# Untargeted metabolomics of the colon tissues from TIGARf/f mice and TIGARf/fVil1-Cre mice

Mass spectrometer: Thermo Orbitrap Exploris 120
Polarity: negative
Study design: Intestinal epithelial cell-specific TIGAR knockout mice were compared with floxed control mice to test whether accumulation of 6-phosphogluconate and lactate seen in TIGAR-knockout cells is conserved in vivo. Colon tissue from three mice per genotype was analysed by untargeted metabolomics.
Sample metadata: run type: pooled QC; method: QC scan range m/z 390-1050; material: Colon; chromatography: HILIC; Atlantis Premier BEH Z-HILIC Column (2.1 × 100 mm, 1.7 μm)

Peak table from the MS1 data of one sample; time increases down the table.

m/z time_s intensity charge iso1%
1033.7782 226 1.3e4 - -
974.7517 226 1.3e4 - -
712.8233 227 5.4e4 - -
739.8390 227 4.9e4 - -
998.8478 227 4.0e4 1 23
892.8059 227 3.9e4 - -
874.8355 227 3.5e4 - -
559.8608 227 3.1e4 - -
694.8558 227 3.1e4 - -
974.8094 227 3.0e4 - -
714.8207 227 2.8e4 - -
519.9255 227 2.2e4 - -
813.7733 227 2.2e4 - -
919.8192 227 2.2e4 - -
741.8386 227 2.0e4 - -
894.8014 227 1.9e4 - -
586.8476 227 1.8e4 - -
992.7795 227 1.7e4 - -
766.8291 227 1.7e4 - -
795.8080 227 1.6e4 - -
956.8401 227 1.6e4 - -
461.8829 227 1.6e4 - -
599.9571 227 1.4e4 - -
561.8588 227 1.1e4 - -
900.8732 227 5.8e4 1 21
794.8279 227 5.0e4 - -
641.8637 227 4.1e4 - -
776.8584 227 4.1e4 - -
614.8450 227 3.4e4 - -
821.8413 227 3.1e4 - -
876.8311 227 3.1e4 - -
858.8617 227 2.6e4 - -
796.8247 227 2.6e4 - -
421.9479 227 2.6e4 - -
556.9431 227 2.3e4 - -
542.9098 227 2.0e4 - -
668.8503 227 2.0e4 - -
878.8336 227 1.8e4 - -
616.8421 227 1.8e4 - -
797.8000 227 1.8e4 - -
